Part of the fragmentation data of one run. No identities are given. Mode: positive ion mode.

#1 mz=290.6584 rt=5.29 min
{"peakList": [[103.9759,0.10],[107.0683,0.17],[110.0687,0.08],[113.9679,0.10],[114.9585,0.09],[121.1066,0.14],[131.0012,0.28],[135.1062,0.08],[141.0014,0.09],[146.1069,0.18],[159.1150,0.06],[172.8795,0.08],[185.0829,0.17],[186.9702,0.11],[187.0629,0.09],[188.1446,0.14],[192.0146,0.15],[206.0475,0.13],[207.1724,0.07],[214.9883,0.07],[220.9395,0.14],[223.1008,0.06],[224.1255,0.14],[225.0446,0.08],[235.2019,0.11],[235.8635,0.10],[244.0231,0.13],[244.1318,0.12],[252.1473,0.10],[257.8242,0.15],[261.1422,0.30],[269.0097,0.11],[279.1503,1.00],[285.1164,0.10],[288.0637,0.08],[288.9235,0.11]]}

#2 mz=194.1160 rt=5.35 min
{"peakList": [[82.9414,0.10],[135.0411,0.24],[147.0685,0.08],[148.9574,0.06],[149.0138,0.15],[151.0626,0.07],[154.9806,0.08],[157.0102,0.10],[161.0620,0.09],[169.9933,0.10],[192.1268,0.12],[194.1147,1.00]]}

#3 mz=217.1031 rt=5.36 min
{"peakList": [[107.0860,0.15],[136.9533,0.05],[142.0156,0.09],[149.0114,0.22],[151.9766,0.13],[161.0518,0.10],[176.9999,0.11],[177.0767,0.09],[177.9531,0.09],[178.0355,0.07],[192.1265,0.14],[193.1365,0.30],[194.0955,0.17],[195.0129,0.30],[197.1192,0.13],[202.1338,0.25],[204.0675,0.10],[215.1414,0.09],[217.1043,1.00]]}

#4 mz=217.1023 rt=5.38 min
{"peakList": [[81.0392,0.16],[95.0153,0.11],[109.0998,0.10],[133.9342,0.15],[155.9802,0.11],[158.9967,0.05],[167.0199,0.11],[178.1437,0.11],[193.9861,0.08],[210.9909,0.16],[214.9936,0.12],[217.1042,1.00]]}

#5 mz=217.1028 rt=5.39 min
{"peakList": [[80.9472,0.06],[81.0714,0.10],[84.9968,0.08],[132.9510,0.09],[142.9967,0.09],[143.9549,0.07],[148.0025,0.12],[158.0473,0.10],[159.0068,0.06],[167.0215,0.09],[173.9805,0.08],[176.9359,0.08],[176.9903,0.15],[181.1589,0.12],[194.0000,0.07],[196.8723,0.08],[210.9835,0.10],[217.1005,1.00]]}

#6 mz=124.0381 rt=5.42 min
{"peakList": [[79.8863,0.08],[124.0384,1.00]]}

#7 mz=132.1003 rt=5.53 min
{"peakList": [[86.0960,1.00],[90.8967,0.03],[90.9474,0.08],[112.0273,0.33],[120.0254,0.07],[132.1014,1.00]]}

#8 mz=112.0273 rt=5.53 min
{"peakList": [[84.0159,0.17],[88.0087,0.07],[91.0274,0.07],[93.0215,0.33],[97.0098,0.08],[98.0087,0.11],[99.0152,0.07],[106.0113,0.07],[112.0288,1.00]]}

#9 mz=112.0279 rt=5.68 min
{"peakList": [[89.0017,0.12],[93.0147,0.09],[93.0486,0.11],[98.0116,0.10],[99.0218,0.12],[100.0099,0.06],[100.0317,0.14],[102.0229,0.13],[110.0200,0.12],[112.0277,1.00]]}

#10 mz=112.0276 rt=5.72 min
{"peakList": [[82.9780,0.07],[84.0162,0.09],[87.9984,0.07],[92.8994,0.05],[93.0219,0.12],[97.0208,0.09],[97.0934,0.09],[99.0213,0.26],[100.0136,0.10],[102.9225,0.12],[109.0155,0.10],[110.0138,0.09],[112.0276,1.00]]}

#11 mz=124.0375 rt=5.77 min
{"peakList": [[80.0487,0.05],[96.0471,0.08],[117.9588,0.03],[124.0381,1.00]]}

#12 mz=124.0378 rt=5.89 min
{"peakList": [[80.0490,0.06],[84.9571,0.08],[115.9644,0.08],[118.0158,0.05],[124.0380,1.00]]}

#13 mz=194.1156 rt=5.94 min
{"peakList": [[79.0516,0.07],[86.0973,0.08],[102.9474,0.08],[120.0794,0.07],[130.9997,0.06],[135.0392,0.12],[149.0151,0.13],[151.0947,0.10],[152.9747,0.10],[166.0875,0.10],[169.9885,0.15],[183.0114,0.09],[191.0312,0.11],[194.1147,1.00]]}

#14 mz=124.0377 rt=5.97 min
{"peakList": [[79.0030,0.05],[113.9603,0.04],[114.0216,0.06],[121.0475,0.06],[124.0380,1.00]]}

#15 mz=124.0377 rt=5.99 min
{"peakList": [[83.0854,0.03],[84.9594,0.03],[90.9479,0.03],[101.0282,0.02],[124.0384,1.00]]}

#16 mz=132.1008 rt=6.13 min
{"peakList": [[86.0967,0.94],[87.0969,0.14],[88.0141,0.13],[90.9031,0.17],[109.0325,0.15],[112.9670,0.11],[113.9639,0.10],[116.0664,0.08],[116.9657,0.10],[120.0249,0.13],[132.1000,1.00]]}

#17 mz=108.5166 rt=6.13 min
{"peakList": [[86.0052,0.83],[87.0057,0.74],[95.0164,0.76],[96.0094,1.00],[99.0142,0.71]]}

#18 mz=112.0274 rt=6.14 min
{"peakList": [[75.0417,0.04],[84.0031,0.10],[88.0241,0.42],[90.0036,0.31],[91.0319,0.15],[93.0178,0.22],[94.0238,0.11],[97.0108,0.29],[97.0303,0.13],[98.0073,0.11],[99.0177,0.20],[100.0171,0.23],[102.0247,0.11],[106.0128,0.22],[109.0176,0.39],[110.0162,0.19],[112.0280,1.00]]}

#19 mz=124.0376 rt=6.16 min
{"peakList": [[80.0558,0.04],[99.0149,0.03],[110.0341,0.04],[113.0047,0.05],[124.0370,1.00]]}

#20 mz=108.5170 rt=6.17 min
{"peakList": [[87.0049,0.38],[90.5281,0.16],[96.0115,0.17],[97.5136,0.32],[98.5122,1.00],[106.5182,0.15]]}

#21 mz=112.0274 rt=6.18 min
{"peakList": [[81.0072,0.15],[82.9820,0.11],[84.0155,0.37],[93.0174,0.15],[97.0065,0.13],[97.0296,0.21],[98.0055,0.12],[100.0138,0.27],[102.0225,0.14],[106.0135,0.13],[109.0188,0.15],[112.0264,1.00]]}

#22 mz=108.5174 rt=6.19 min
{"peakList": [[78.0005,1.00],[95.0315,0.63],[107.0166,0.29]]}

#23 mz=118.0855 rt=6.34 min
{"peakList": [[93.0196,0.09],[98.0125,0.12],[101.0470,0.09],[113.0234,0.10],[118.0845,1.00]]}

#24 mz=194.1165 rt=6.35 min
{"peakList": [[82.9740,0.07],[96.0517,0.04],[116.9849,0.04],[121.0244,0.12],[130.9934,0.06],[135.0412,0.15],[137.1330,0.08],[149.0112,0.04],[151.9475,0.06],[155.9772,0.06],[160.9860,0.06],[167.0211,0.06],[167.0385,0.07],[167.0680,0.05],[177.0032,0.03],[184.1916,0.10],[194.1147,1.00]]}

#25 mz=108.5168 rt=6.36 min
{"peakList": [[87.0050,1.00],[93.0210,0.45],[96.0087,0.36],[105.0160,0.45]]}

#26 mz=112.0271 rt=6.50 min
{"peakList": [[78.9986,0.17],[84.0154,0.20],[88.0131,0.17],[90.9468,0.18],[93.0200,0.17],[97.0106,0.30],[97.9913,0.12],[98.0180,0.17],[99.0168,0.23],[99.9969,0.16],[100.0736,0.15],[100.8697,0.09],[107.0222,0.17],[109.0186,0.13],[109.0384,0.17],[110.0144,0.21],[112.0275,1.00]]}

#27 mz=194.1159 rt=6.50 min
{"peakList": [[100.9950,0.13],[107.0506,0.12],[115.9578,0.07],[127.0364,0.07],[131.0015,0.09],[135.0445,0.38],[149.0103,0.16],[152.0312,0.06],[152.9483,0.07],[154.0977,0.07],[164.9836,0.06],[165.0192,0.07],[167.0664,0.07],[170.9689,0.06],[171.0057,0.14],[172.9850,0.07],[173.0292,0.10],[179.9706,0.08],[180.0137,0.07],[183.9470,0.05],[188.9680,0.06],[194.1142,1.00]]}

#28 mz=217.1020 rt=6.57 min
{"peakList": [[133.9662,0.09],[136.9793,0.12],[149.0104,0.09],[149.9861,0.12],[158.9494,0.08],[164.0544,0.09],[174.9554,0.09],[177.0409,0.07],[180.1047,0.13],[183.9761,0.13],[188.9449,0.07],[194.0323,0.07],[194.1074,0.13],[194.9858,0.08],[196.0172,0.10],[205.0080,0.09],[214.0254,0.13],[217.1035,1.00]]}

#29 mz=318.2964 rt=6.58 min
{"peakList": [[91.0535,0.06],[143.1422,0.12],[149.0100,0.08],[149.0612,0.10],[165.0993,0.05],[173.0825,0.10],[175.0309,0.09],[184.9885,0.09],[204.0385,0.09],[214.9144,0.07],[214.9405,0.09],[215.9892,0.14],[224.9347,0.08],[240.9816,0.10],[256.2467,0.07],[258.9685,0.09],[259.0782,0.07],[261.0239,0.05],[265.2062,0.12],[265.2524,0.08],[270.2802,0.08],[271.1225,0.09],[283.2779,0.14],[286.1702,0.13],[294.9618,0.07],[300.2898,0.44],[303.3546,0.09],[307.0627,0.09],[318.2980,1.00]]}

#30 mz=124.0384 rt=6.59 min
{"peakList": [[123.0318,0.08],[123.0537,0.31],[123.0893,0.11],[123.9519,0.04],[124.0385,1.00],[124.0864,0.55]]}

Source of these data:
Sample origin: Mus musculus
Instrument: maXis
Study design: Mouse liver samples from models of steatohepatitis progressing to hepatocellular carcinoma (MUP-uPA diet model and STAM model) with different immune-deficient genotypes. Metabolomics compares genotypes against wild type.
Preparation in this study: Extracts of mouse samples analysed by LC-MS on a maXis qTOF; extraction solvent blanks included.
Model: MUP-uPA
Genotype: wild type
Data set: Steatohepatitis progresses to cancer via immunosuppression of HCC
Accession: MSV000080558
